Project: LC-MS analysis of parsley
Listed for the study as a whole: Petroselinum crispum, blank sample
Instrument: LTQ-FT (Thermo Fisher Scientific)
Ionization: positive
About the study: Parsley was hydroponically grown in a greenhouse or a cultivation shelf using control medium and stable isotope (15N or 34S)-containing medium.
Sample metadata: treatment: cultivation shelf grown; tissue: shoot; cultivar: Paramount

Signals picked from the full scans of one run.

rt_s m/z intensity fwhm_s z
2135 423.1862 2.6e4 20 -
2135 434.0865 2.1e4 22 -
2140 421.1106 1.7e5 30 1
2140 428.2122 1.6e5 33 1
2140 457.1910 1.5e5 26 -
2140 963.2759 1.1e5 13 -
2140 405.1366 7.2e4 33 -
2140 363.1645 2.7e4 26 -
2143 541.2757 1.2e5 13 -
2143 413.2016 4.3e4 16 -
2146 471.2419 8.3e4 24 -
2146 573.3011 8.0e4 16 -
2146 430.2283 6.7e4 16 -
2146 432.1504 3.6e4 16 -
2146 488.2624 3.1e4 25 -
2146 281.1588 3.0e4 12 -
2149 476.1754 1.1e5 29 -
2149 507.2067 7.1e4 72 -
2149 724.3051 5.1e4 31 -
2149 589.1867 4.5e4 20 -
2149 677.0245 3.6e4 91 -
2152 383.1544 2.0e5 33 1
2152 619.2498 9.0e4 20 -
2152 463.1235 6.8e4 20 -
2152 353.2165 6.0e4 17 -
2152 161.1072 5.7e4 20 -
2152 144.0806 4.9e4 20 -
2152 839.1607 3.3e4 24 -
2152 481.1327 3.1e4 93 -
2156 645.3190 2.1e5 26 1
2156 488.2073 1.4e5 15 -
2156 469.2532 9.5e4 21 -
2156 802.2726 8.1e4 23 -
2156 962.2430 4.2e4 96 -
2156 549.2502 4.1e4 17 -
2156 459.1495 3.8e4 32 -
2160 309.1537 6.8e4 16 -
2160 291.1438 6.1e4 18 -
2160 263.1122 4.8e4 18 -
2160 750.2053 4.1e4 119 -
2160 326.1803 3.4e4 21 -
2160 747.0883 3.3e4 56 -
2160 673.2169 3.3e4 24 -
2160 839.1757 3.1e4 23 -
2160 518.4660 3.0e4 92 -
2160 415.0809 2.4e4 18 -
2160 491.2128 2.2e4 21 -
2164 309.1906 7.3e4 39 -
2164 478.2285 6.9e4 20 -
2164 617.2641 4.8e4 18 -
2164 671.2327 4.7e4 23 -
2164 562.9535 4.3e4 107 -
2164 1124.1152 3.5e4 27 -
2164 1120.6055 3.3e4 23 -
2167 339.0919 1.4e5 33 1
2167 389.2164 1.2e5 16 -
2167 347.1696 6.0e4 27 -
2167 707.2763 5.6e4 23 -
2167 427.1808 5.0e4 19 -
2167 449.1079 4.3e4 15 -
2167 770.3106 4.2e4 15 -
2167 563.8323 2.9e4 23 -
2167 509.2170 2.6e4 19 -
2170 327.1071 1.1e5 30 -
2170 489.1601 8.5e4 19 -
2170 979.3120 8.0e4 19 -
2170 521.2605 5.0e4 15 -
2170 321.0808 4.2e4 27 -
2170 865.2355 3.3e4 19 -
2170 309.0966 3.0e4 39 -
2170 381.1779 2.3e4 16 -
2172 828.3495 1.9e5 33 1
2172 670.2337 1.7e5 27 -
2172 365.0631 1.0e5 30 -
2172 491.1537 6.6e4 27 -
2172 707.1265 5.7e4 27 -
2172 372.1649 5.4e4 27 -
2172 811.3237 4.2e4 15 -
2172 849.2857 2.9e4 15 -
2172 666.2594 2.6e4 19 -
2175 986.4633 7.2e4 30 -
2175 517.7174 5.2e4 213 -
2175 523.1771 5.2e4 37 -
2175 530.2803 3.5e4 30 -
2175 1122.3604 3.2e4 27 -
2175 340.1597 2.6e4 19 -
2179 499.1659 2.0e5 27 1
2179 425.0923 1.9e5 27 -
2179 516.1948 1.8e5 10 1
2179 983.3829 9.0e4 13 -
2179 519.2126 4.5e4 60 -
2179 1000.4117 4.5e4 11 -
2182 474.1906 1.2e5 29 1
2182 371.2064 7.9e4 18 -
2182 734.2834 6.2e4 25 -
2182 626.2123 3.7e4 15 -
2190 325.1393 1.5e5 20 -
2190 504.2187 1.4e5 24 1
2190 337.1488 8.9e4 20 -
2190 479.1186 8.3e4 29 -
